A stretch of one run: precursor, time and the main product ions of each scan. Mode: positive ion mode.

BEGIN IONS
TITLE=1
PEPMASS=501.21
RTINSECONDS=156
501.22 330
492.71 203
492.21 404
477.17 65
451.68 65
443.18 70
442.67 114
433.67 63
363.14 64
354.13 82
345.12 70
340.13 95
338.63 63
331.13 51
309.12 144
308.12 579
280.10 150
266.59 112
258.09 77
151.07 126
150.07 999
142.06 50
END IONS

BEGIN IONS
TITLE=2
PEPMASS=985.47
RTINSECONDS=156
985.47 999
969.48 32
968.46 118
967.45 173
886.40 11
872.43 11
870.42 13
869.39 20
868.39 26
660.30 11
543.27 11
503.23 21
453.23 52
431.18 14
420.19 34
409.20 11
352.18 21
326.15 14
287.15 16
268.11 14
243.10 22
186.09 26
END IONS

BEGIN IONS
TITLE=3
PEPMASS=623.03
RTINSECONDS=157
623.03 999
558.01 291
541.01 85
540.00 833
478.98 43
477.99 314
475.99 188
457.98 55
455.98 157
415.97 119
413.97 127
393.96 199
353.94 49
351.95 90
331.94 83
290.92 39
289.93 50
269.93 42
END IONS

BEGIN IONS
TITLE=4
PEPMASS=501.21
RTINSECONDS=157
501.22 219
492.71 105
492.21 434
477.17 78
442.68 195
421.13 68
420.15 68
363.14 65
360.65 71
354.13 141
345.13 67
340.13 156
310.12 66
309.12 118
308.12 664
289.11 98
280.59 81
280.10 128
267.10 80
266.59 130
151.07 128
150.07 999
END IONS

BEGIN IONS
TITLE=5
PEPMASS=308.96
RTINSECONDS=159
274.89 33
248.95 90
232.94 37
230.94 86
210.90 44
206.96 54
198.97 39
192.95 39
190.94 65
188.95 357
172.97 192
172.93 177
170.93 547
162.95 43
155.96 33
154.96 487
154.92 232
152.92 681
152.85 35
136.95 999
74.90 72
END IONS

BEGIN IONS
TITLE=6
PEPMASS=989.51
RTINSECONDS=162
986.47 176
985.47 172
873.43 166
872.43 259
695.34 150
455.25 162
453.23 232
436.22 187
435.22 999
421.19 115
420.19 556
418.21 117
417.21 378
391.19 143
352.18 253
326.14 174
308.12 148
269.14 316
251.12 193
243.10 246
168.08 464
140.08 165
END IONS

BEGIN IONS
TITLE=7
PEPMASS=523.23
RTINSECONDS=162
523.23 344
517.21 73
516.20 101
515.23 157
515.19 216
514.72 412
514.22 371
465.69 148
465.18 82
464.69 181
442.68 88
403.13 77
385.14 109
376.15 238
311.63 76
309.12 145
308.12 561
302.11 176
280.59 95
168.08 92
151.07 76
150.07 999
END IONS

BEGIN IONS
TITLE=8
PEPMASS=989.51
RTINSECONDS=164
986.47 141
873.43 229
872.43 292
695.34 180
503.23 126
455.24 156
453.23 197
436.22 312
435.22 999
420.19 483
417.21 313
391.19 158
352.18 289
342.15 143
334.16 131
324.14 143
308.12 220
269.13 378
251.12 206
243.10 317
168.08 630
140.08 121
END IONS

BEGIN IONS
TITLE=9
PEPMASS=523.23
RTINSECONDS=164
523.23 267
517.20 122
515.73 138
515.22 246
514.72 342
514.22 541
505.21 118
477.18 88
473.69 140
465.69 77
465.18 74
464.69 272
421.13 88
385.15 104
376.14 157
367.14 72
356.11 69
311.12 70
309.12 150
308.12 633
302.11 137
150.07 999
END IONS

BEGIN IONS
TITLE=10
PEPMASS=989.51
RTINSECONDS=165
987.46 92
873.43 292
872.42 265
696.34 122
695.34 192
453.23 165
436.22 183
435.22 999
421.18 117
420.18 346
417.21 368
352.18 159
334.17 92
326.14 95
324.14 99
308.12 109
269.14 368
251.12 172
243.10 185
168.08 305
150.07 107
140.08 144
END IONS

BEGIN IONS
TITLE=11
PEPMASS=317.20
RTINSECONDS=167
240.97 75
220.99 42
198.98 151
185.11 70
180.96 590
175.09 39
171.10 44
169.08 78
162.95 999
161.11 38
161.07 70
159.09 50
157.08 52
145.08 90
135.06 56
134.96 42
133.07 76
131.06 55
105.04 50
93.04 66
91.02 41
84.93 282
END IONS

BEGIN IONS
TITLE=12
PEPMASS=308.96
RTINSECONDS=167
309.20 68
309.12 66
307.18 52
250.95 55
248.96 296
230.95 262
224.93 71
220.99 53
190.94 200
188.95 469
186.91 53
186.88 55
172.97 120
172.93 306
170.94 860
154.96 723
154.92 312
153.93 50
152.92 999
136.95 999
105.04 100
100.98 103
END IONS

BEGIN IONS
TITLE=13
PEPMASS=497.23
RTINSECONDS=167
497.24 340
489.23 104
488.73 154
488.23 593
439.19 99
364.11 103
363.12 114
359.15 229
356.66 108
350.15 194
336.15 271
325.66 121
293.61 126
293.11 215
275.14 192
274.13 564
230.14 83
170.08 154
168.08 98
151.07 199
150.07 999
140.08 82
END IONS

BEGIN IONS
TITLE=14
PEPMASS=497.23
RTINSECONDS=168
497.23 304
489.22 167
488.73 153
488.23 452
438.69 223
430.18 75
417.20 88
364.11 168
359.15 123
350.94 80
350.15 240
336.15 225
327.15 80
293.61 144
293.11 232
275.14 117
274.13 835
245.59 107
168.08 88
151.07 167
150.07 999
140.08 89
END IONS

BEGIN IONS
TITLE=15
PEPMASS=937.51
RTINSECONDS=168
934.48 119
820.42 239
643.34 92
469.24 226
437.22 122
436.22 333
435.22 999
418.21 161
417.21 400
386.20 509
352.18 86
334.17 446
274.13 150
269.14 658
264.16 130
251.12 161
223.12 107
209.11 192
181.11 92
169.09 91
168.08 664
140.08 348
END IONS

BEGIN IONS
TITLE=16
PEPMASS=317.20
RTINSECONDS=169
240.97 61
198.98 146
196.10 43
180.96 576
177.07 54
173.11 56
169.08 53
162.95 999
161.08 87
160.07 47
157.08 57
152.97 44
149.07 43
145.08 83
133.08 82
131.06 57
129.04 61
119.06 53
109.04 45
107.06 51
105.04 75
84.93 253
END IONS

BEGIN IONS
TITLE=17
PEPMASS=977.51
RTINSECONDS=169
977.51 999
975.26 34
961.49 41
960.50 155
959.49 148
860.41 34
626.33 51
571.31 47
457.27 59
457.20 51
439.25 72
421.19 48
420.19 41
409.20 60
386.20 50
355.18 50
344.17 43
339.19 37
326.16 64
185.07 34
150.07 40
140.09 49
END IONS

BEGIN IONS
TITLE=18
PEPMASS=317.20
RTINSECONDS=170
199.13 53
198.98 153
197.11 54
180.96 732
177.07 45
175.09 58
173.08 72
171.10 83
162.95 999
161.07 70
159.09 80
157.08 74
145.08 52
135.09 58
134.96 88
133.08 86
131.06 73
119.06 50
107.06 120
105.04 125
93.04 72
84.93 268
END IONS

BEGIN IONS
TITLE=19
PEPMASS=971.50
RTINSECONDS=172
855.42 114
854.41 161
677.33 86
503.23 160
436.22 286
435.22 999
421.19 86
420.19 371
418.21 67
417.21 276
334.17 316
326.14 135
308.12 94
298.14 89
270.14 65
269.14 442
243.10 133
241.14 123
223.13 64
169.09 79
168.08 639
140.08 193
END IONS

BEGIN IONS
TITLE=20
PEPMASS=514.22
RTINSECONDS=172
514.22 352
506.22 81
505.72 370
505.22 560
465.19 61
464.68 99
456.19 80
455.68 103
367.64 97
367.14 161
353.14 201
322.12 61
309.12 80
308.12 804
302.12 68
293.60 82
293.11 153
280.10 94
279.60 103
151.07 163
150.07 999
140.08 110
END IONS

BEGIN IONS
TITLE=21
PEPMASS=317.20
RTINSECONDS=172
281.17 57
240.97 85
201.11 56
198.98 142
185.11 63
183.09 54
180.96 642
177.07 75
171.10 114
162.95 999
161.07 85
159.09 69
147.09 58
147.06 58
143.06 124
135.06 63
133.08 66
131.06 97
119.06 113
105.04 75
91.02 53
84.93 281
END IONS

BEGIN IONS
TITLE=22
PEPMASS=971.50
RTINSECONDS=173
855.42 147
854.41 190
677.33 100
503.23 205
436.22 348
435.22 999
421.19 129
420.18 374
417.21 405
352.18 82
335.17 117
334.17 410
326.14 224
308.12 108
298.14 95
269.14 614
251.13 98
243.10 199
241.14 129
169.08 105
168.08 872
140.08 351
END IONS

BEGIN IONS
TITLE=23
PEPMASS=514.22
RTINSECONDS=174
514.22 311
506.22 115
505.72 309
505.22 572
503.19 79
456.18 70
455.68 146
447.15 79
446.68 71
376.14 134
367.64 70
367.14 233
353.64 86
353.14 77
309.12 111
308.12 738
293.60 72
293.11 192
257.59 71
151.07 79
150.07 999
140.08 97
END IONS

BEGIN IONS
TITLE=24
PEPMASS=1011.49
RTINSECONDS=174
1011.49 999
995.48 37
994.48 112
993.48 186
912.42 23
895.41 20
894.40 51
892.33 15
466.11 19
464.12 32
457.20 20
436.22 16
435.22 25
410.20 26
409.20 81
391.19 24
354.04 16
334.17 15
326.15 16
268.12 40
243.12 31
142.06 22
END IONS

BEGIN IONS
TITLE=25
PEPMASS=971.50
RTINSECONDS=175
968.47 104
854.42 168
677.34 79
504.23 73
503.23 161
436.22 247
435.22 909
421.19 110
420.19 343
418.21 72
417.21 366
352.18 68
334.17 413
326.14 128
308.12 93
298.14 107
269.14 532
243.10 177
223.13 121
168.08 999
150.07 108
140.08 266
END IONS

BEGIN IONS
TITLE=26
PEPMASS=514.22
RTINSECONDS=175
514.22 546
506.21 93
505.72 337
505.22 626
503.20 101
456.18 234
455.68 213
376.14 137
367.64 146
367.14 203
353.64 154
353.14 156
309.12 147
308.12 957
302.61 84
293.11 141
279.60 161
271.09 88
245.59 114
168.08 92
151.07 165
150.07 999
END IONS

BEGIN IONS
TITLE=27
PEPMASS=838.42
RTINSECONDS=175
757.39 154
629.26 174
570.35 193
553.34 208
552.34 618
458.20 104
457.26 225
440.25 170
439.25 802
422.24 121
421.24 471
356.21 253
339.20 171
338.20 525
284.15 221
270.18 190
269.17 999
201.11 118
156.08 146
136.05 124
130.04 102
86.07 538
END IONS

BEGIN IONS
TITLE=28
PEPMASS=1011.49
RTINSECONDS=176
1011.49 999
995.50 33
994.48 104
993.49 215
912.42 15
894.41 29
892.33 22
735.33 27
660.29 21
585.37 14
409.20 67
391.19 16
344.17 17
326.15 19
308.15 17
269.13 17
268.11 41
243.12 14
227.99 14
215.10 14
167.06 17
142.06 23
END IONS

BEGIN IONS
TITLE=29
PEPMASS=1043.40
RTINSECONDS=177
927.33 79
926.32 86
924.31 82
669.33 86
583.14 65
500.09 207
498.10 206
427.21 71
410.20 206
409.20 999
391.19 172
386.03 71
326.16 139
308.15 68
298.15 68
268.11 437
243.12 273
243.10 270
229.98 66
227.98 67
215.10 71
167.06 73
END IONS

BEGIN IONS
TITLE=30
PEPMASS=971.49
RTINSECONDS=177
968.46 213
967.46 112
855.42 125
677.34 103
503.22 217
437.23 112
436.22 220
435.22 999
421.19 126
420.19 549
418.21 121
417.21 402
391.19 128
335.17 102
334.17 314
326.14 117
298.14 106
269.14 557
243.10 264
241.14 157
168.08 858
140.08 121
END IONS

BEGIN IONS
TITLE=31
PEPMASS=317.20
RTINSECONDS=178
240.97 66
198.97 189
180.96 724
177.07 26
175.09 30
162.95 999
161.11 29
161.08 22
159.10 28
157.08 26
147.09 24
147.06 34
145.08 38
133.08 31
131.06 27
129.05 44
119.06 36
105.04 27
102.94 23
93.04 32
84.93 393
81.04 28
END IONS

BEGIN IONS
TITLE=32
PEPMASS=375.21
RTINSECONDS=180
375.20 999
373.18 100
355.18 47
347.15 72
332.12 53
294.04 44
287.12 55
256.88 48
243.08 48
236.91 44
218.97 63
216.91 49
173.11 46
154.96 49
145.08 49
112.96 47
END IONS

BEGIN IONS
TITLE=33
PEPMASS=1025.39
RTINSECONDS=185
908.31 87
906.31 74
651.31 95
583.14 142
581.14 154
500.10 277
499.10 85
498.10 294
410.20 243
409.20 999
391.19 186
388.03 68
386.03 71
326.14 228
308.15 286
298.14 169
269.12 130
268.12 844
243.12 493
215.10 117
167.06 168
142.06 188
END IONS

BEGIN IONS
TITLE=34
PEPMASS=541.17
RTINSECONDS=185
541.17 460
532.67 362
532.17 636
531.67 326
531.17 500
516.19 168
515.19 452
482.63 335
481.63 200
477.18 160
389.03 179
388.03 708
386.03 693
363.13 324
354.63 192
354.13 515
280.60 167
280.10 446
266.59 222
258.09 147
229.98 999
227.99 927
END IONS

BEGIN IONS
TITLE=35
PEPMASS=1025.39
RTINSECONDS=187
908.30 118
651.31 84
583.14 114
581.14 133
500.10 319
499.10 91
498.10 237
435.22 86
410.21 229
409.20 999
391.19 162
386.03 101
326.14 185
308.15 349
298.14 92
269.12 119
268.12 631
243.12 437
225.11 83
215.10 138
167.06 156
142.06 197
END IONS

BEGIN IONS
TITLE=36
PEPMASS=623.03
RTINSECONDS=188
623.03 999
559.02 52
558.01 300
541.01 98
540.00 899
478.99 40
477.99 329
475.99 217
457.98 57
455.98 175
415.97 130
413.97 141
395.96 44
393.96 192
373.96 45
353.95 46
351.95 80
331.94 96
290.91 40
289.93 51
269.92 42
END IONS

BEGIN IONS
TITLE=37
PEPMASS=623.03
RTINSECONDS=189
623.03 999
558.01 317
541.01 98
540.00 867
477.98 382
475.99 196
457.98 57
455.98 186
415.97 110
413.97 119
395.96 39
393.96 213
373.95 40
353.95 47
352.94 43
351.95 81
331.94 92
291.93 46
289.93 59
287.93 39
269.92 39
125.97 38
END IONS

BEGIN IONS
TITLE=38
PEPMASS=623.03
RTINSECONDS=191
623.03 999
558.02 257
541.01 98
540.00 886
478.98 41
477.99 320
475.99 177
457.98 53
455.98 157
415.97 128
413.97 123
395.96 36
393.96 195
353.94 39
351.95 71
331.94 112
290.91 38
289.93 52
269.92 39
END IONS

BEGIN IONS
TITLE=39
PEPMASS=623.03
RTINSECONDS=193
623.03 999
558.02 253
541.01 90
540.00 889
478.98 36
477.99 296
475.99 161
457.98 51
455.98 152
415.97 114
413.97 99
393.96 177
351.95 58
331.94 74
289.93 56
269.92 37
END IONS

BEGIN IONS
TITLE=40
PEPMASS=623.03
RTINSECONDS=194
623.03 999
558.02 294
541.01 109
540.00 848
477.99 309
475.99 185
457.98 49
455.98 160
415.97 126
413.97 116
393.96 178
373.96 41
353.95 42
351.95 90
331.94 122
291.93 39
289.93 46
269.92 40
END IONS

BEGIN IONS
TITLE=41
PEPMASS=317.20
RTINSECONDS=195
240.97 76
198.98 197
187.09 72
180.96 707
171.09 79
169.08 64
162.95 999
161.08 116
159.10 75
157.08 85
155.06 69
149.07 48
145.08 129
143.06 108
135.06 53
133.08 95
119.06 75
117.04 53
105.04 92
102.94 54
93.04 50
84.93 318
END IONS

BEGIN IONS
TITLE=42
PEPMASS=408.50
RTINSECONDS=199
367.49 45
359.49 44
337.49 48
332.14 122
328.48 54
319.48 82
317.48 48
307.48 75
297.48 57
288.05 44
284.07 115
276.07 393
266.05 89
254.06 118
248.04 58
233.08 146
232.08 999
220.03 142
210.99 45
210.09 44
154.96 57
136.95 71
END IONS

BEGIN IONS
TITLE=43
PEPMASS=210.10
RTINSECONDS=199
165.09 61
164.09 599
161.04 88
150.06 35
149.06 399
138.04 61
137.04 999
135.06 71
134.04 153
133.06 111
133.04 398
132.06 78
123.05 59
121.04 204
118.02 41
117.03 41
110.04 37
109.04 539
108.03 53
105.04 86
103.03 42
94.01 135
END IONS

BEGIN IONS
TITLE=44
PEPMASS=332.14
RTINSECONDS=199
298.05 22
284.07 62
276.07 62
248.04 28
234.08 25
234.04 20
233.08 111
232.08 999
188.90 26
186.07 22
180.96 37
179.06 111
178.06 21
176.99 38
173.04 29
161.07 25
147.10 28
137.04 20
133.07 25
130.98 22
END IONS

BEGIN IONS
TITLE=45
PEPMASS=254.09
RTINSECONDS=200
179.05 173
178.06 36
165.09 121
164.09 808
161.04 80
149.06 204
138.04 70
137.04 999
135.06 83
134.96 27
134.04 54
133.06 67
133.04 355
132.06 69
130.98 31
123.05 54
121.04 90
109.04 325
108.03 27
105.04 34
103.03 28
94.01 64
END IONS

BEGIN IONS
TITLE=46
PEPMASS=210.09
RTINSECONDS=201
179.06 98
176.96 56
164.08 567
161.04 60
158.98 99
153.87 71
149.06 420
148.99 57
148.05 57
137.04 999
135.06 104
134.04 119
133.06 130
133.04 311
132.06 88
123.05 112
121.04 240
109.04 675
105.04 91
91.03 107
84.93 116
78.99 57
END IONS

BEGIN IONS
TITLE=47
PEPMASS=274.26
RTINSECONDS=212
274.26 999
257.26 51
256.25 210
230.23 31
228.95 21
218.96 27
217.06 24
188.95 45
172.98 35
170.93 39
165.05 22
154.96 41
154.92 43
136.95 46
106.06 57
102.06 45
88.05 85
84.93 21
END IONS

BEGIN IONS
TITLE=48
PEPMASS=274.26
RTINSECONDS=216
274.26 999
257.25 28
256.25 188
230.94 36
172.98 44
170.93 36
161.07 42
159.01 28
154.96 32
152.92 42
147.10 52
137.04 379
136.95 54
130.98 33
125.03 29
119.06 65
106.06 116
102.06 106
93.04 27
84.93 47
81.04 39
70.03 54
END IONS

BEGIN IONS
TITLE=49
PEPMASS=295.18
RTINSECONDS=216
236.97 112
231.16 54
218.96 70
203.16 40
200.95 50
175.09 45
161.07 38
160.90 38
158.91 75
151.05 48
149.07 41
147.09 68
145.08 44
143.06 45
138.04 130
137.08 34
137.04 999
125.03 100
111.02 53
109.04 130
84.93 55
81.04 58
END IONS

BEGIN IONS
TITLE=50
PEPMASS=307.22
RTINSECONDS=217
307.21 205
290.21 128
289.20 481
289.17 110
261.21 134
251.15 136
230.94 108
188.95 548
172.98 255
170.94 849
165.11 244
154.96 534
152.92 797
147.09 102
136.95 999
135.09 139
135.06 131
120.06 103
109.04 282
107.06 150
81.04 119
74.90 214
END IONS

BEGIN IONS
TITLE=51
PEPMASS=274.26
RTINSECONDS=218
274.26 999
256.25 189
230.23 40
212.93 42
192.92 35
188.95 31
172.93 29
170.93 42
154.96 27
152.92 49
119.06 52
117.04 28
106.06 157
88.05 98
70.03 30
END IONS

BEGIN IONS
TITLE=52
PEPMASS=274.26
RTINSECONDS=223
274.26 999
256.25 142
254.24 88
230.23 39
208.99 29
207.04 26
172.97 33
170.94 89
156.96 32
154.96 48
154.93 30
152.92 91
136.95 41
106.06 182
88.05 137
84.93 46
END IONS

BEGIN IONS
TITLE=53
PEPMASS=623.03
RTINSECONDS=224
623.03 999
558.01 256
541.01 84
540.00 800
478.98 38
477.98 257
475.99 136
455.98 163
415.97 108
413.97 109
395.96 41
393.96 190
353.95 42
351.95 58
331.94 88
289.93 50
END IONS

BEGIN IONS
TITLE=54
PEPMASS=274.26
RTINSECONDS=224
274.26 999
272.25 43
257.25 43
256.25 206
255.23 47
254.23 103
198.92 49
190.05 38
172.97 56
170.94 41
154.96 51
152.92 85
145.08 47
136.95 99
130.98 49
116.94 38
106.06 146
102.06 41
88.05 91
86.03 44
84.93 62
78.12 39
END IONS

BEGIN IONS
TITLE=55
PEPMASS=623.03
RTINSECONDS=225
623.03 999
558.01 290
541.01 110
540.00 852
477.99 294
475.99 205
457.98 64
455.98 170
415.97 99
413.97 132
393.96 187
353.95 47
351.95 75
331.94 114
290.91 42
289.93 59
END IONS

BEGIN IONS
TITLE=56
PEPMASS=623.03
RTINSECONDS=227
623.03 999
558.01 253
541.01 89
540.00 826
477.98 311
475.99 182
457.98 46
455.98 163
415.97 135
413.97 108
393.96 213
353.95 38
351.95 72
331.95 91
291.93 39
289.93 59
END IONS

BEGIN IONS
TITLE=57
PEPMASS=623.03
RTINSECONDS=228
623.03 999
558.02 291
541.01 113
540.00 909
477.99 305
475.99 186
457.98 55
455.98 170
415.97 115
413.97 129
393.96 178
353.95 43
351.95 79
331.94 104
289.93 56
269.92 59
END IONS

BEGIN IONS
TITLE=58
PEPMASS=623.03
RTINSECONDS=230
623.03 999
558.02 265
541.01 109
540.00 872
478.98 43
477.98 328
475.99 184
457.98 43
455.98 162
415.97 101
413.97 109
393.96 163
351.95 70
331.94 93
290.92 39
289.93 48
END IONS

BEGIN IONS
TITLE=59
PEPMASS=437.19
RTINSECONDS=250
437.19 999
300.89 54
206.91 109
188.90 47
180.87 46
END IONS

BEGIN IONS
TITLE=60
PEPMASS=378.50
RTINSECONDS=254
357.19 123
340.19 157
339.18 999
331.94 96
307.48 164
240.90 106
188.90 148
171.04 879
162.95 106
136.95 165
END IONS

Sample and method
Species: Cyanobacteria
Instrument: maXis
Method: C18 reversed phase, ESI, maXis Q-TOF
Project: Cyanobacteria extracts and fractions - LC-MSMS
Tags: Cyanobacteria
Accession: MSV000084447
